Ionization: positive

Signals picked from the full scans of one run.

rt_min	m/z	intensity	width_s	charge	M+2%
12.79	456.859	3.0e0	3	-	-
12.80	111.856	4.1e0	3	-	-
12.81	313.897	1.0e1	4	-	-
12.81	509.271	8.1e0	4	-	-
12.81	409.372	4.1e0	3	-	-
12.82	100.011	1.8e1	5	-	-
12.82	138.968	1.0e1	8	-	-
12.82	438.365	5.1e0	7	-	-
12.82	531.284	4.1e0	5	-	-
12.82	391.283	4.1e0	4	-	-
12.84	110.020	3.1e1	5	-	-
12.84	151.978	6.5e0	6	-	-
12.84	273.160	3.0e0	5	-	-
12.85	182.964	2.2e1	4	-	-
12.85	340.352	2.0e1	10	-	-
12.85	158.003	1.3e1	3	-	-
12.85	130.967	1.0e1	6	-	-
12.85	166.984	5.1e0	3	-	-
12.85	101.507	1.1e1	13	-	-
12.85	386.293	5.1e0	5	-	-
12.86	100.014	1.4e1	5	-	-
12.87	178.995	1.2e1	10	-	-
12.87	149.993	5.1e0	3	-	-
12.88	113.015	2.7e1	22	-	-
12.88	153.957	9.6e0	4	-	-
12.88	124.960	5.1e0	4	-	-
12.88	350.318	4.1e0	6	-	-
12.89	117.966	9.1e0	6	-	-
12.90	149.028	8.3e0	5	-	-
12.90	158.963	3.5e1	7	-	-
12.90	163.976	4.1e0	4	-	-
12.91	243.886	2.5e1	6	-	-
12.91	109.519	4.1e0	5	-	-
12.92	141.957	3.6e1	4	-	-
12.92	166.977	5.1e0	5	-	-
12.93	338.267	6.1e0	3	-	-
12.93	159.967	5.1e0	4	-	-
12.93	114.967	5.1e0	8	-	-
12.93	114.070	3.0e0	5	-	-
12.94	145.954	2.9e1	5	-	-
12.96	115.966	3.3e1	8	-	-
12.96	128.952	1.5e1	11	-	-
12.96	140.952	1.1e1	5	-	-
12.97	165.989	2.1e1	10	-	-
12.97	149.023	9.4e0	5	-	-
12.97	265.172	6.1e0	4	-	-
12.98	182.971	4.1e1	5	-	-
12.98	223.991	2.1e1	11	-	-
12.98	284.913	1.7e1	4	-	-
12.98	286.912	1.4e1	3	-	-
12.98	109.974	5.1e0	6	-	-
12.99	114.016	1.3e1	6	-	-
12.99	363.309	1.1e1	3	-	-
12.99	159.976	8.1e0	3	-	-
12.99	149.942	5.1e0	3	-	-
13.00	111.980	1.1e1	3	-	-
13.00	187.960	3.0e0	4	-	-
13.00	361.905	3.0e0	3	-	-
13.01	100.010	1.7e1	5	-	-
13.03	110.016	2.3e1	4	-	-
13.03	154.973	2.1e1	8	-	-
13.03	125.969	1.2e1	6	-	-
13.04	429.306	1.1e1	4	-	-
13.05	285.908	6.1e0	3	-	-
13.05	102.038	4.1e0	4	-	-
13.06	394.352	8.1e0	5	-	-
13.06	195.994	7.1e0	4	-	-
13.06	546.387	3.0e0	9	-	-
13.07	203.002	4.1e0	4	-	-
13.07	286.904	9.1e0	6	-	-
13.07	153.993	5.1e0	3	-	-
13.07	463.299	3.0e0	6	-	-
13.08	179.985	7.6e0	3	-	-
13.09	110.019	3.4e1	28	-	-
13.09	337.274	2.8e1	3	-	-
13.09	101.506	1.2e1	14	-	-
13.10	115.965	2.7e1	3	-	-
13.10	111.979	9.7e0	5	-	-
13.10	188.984	5.1e0	6	-	-
13.12	241.886	2.7e1	6	-	-
13.12	340.353	1.6e1	4	-	-
13.12	112.956	8.9e0	5	-	-
13.12	100.955	5.1e0	8	-	-
13.12	113.964	2.6e1	15	-	-
13.12	407.347	5.8e0	6	-	-
13.13	165.988	1.9e1	11	-	-
13.13	130.964	8.5e0	5	-	-
13.13	113.516	5.1e0	8	-	-
13.13	546.387	3.0e0	9	-	-
13.14	100.012	1.9e1	3	-	-
13.14	101.070	1.9e1	6	-	-
13.14	245.881	1.6e1	4	-	-
13.14	102.504	6.1e0	2	-	-
13.14	108.024	5.1e0	5	-	-
13.15	243.886	2.7e1	4	-	-
13.15	491.151	5.1e0	4	-	-
13.15	102.091	3.0e0	5	-	-
13.16	124.959	8.1e0	11	-	-
13.16	242.880	6.1e0	4	-	-
13.17	158.968	3.6e1	4	-	-
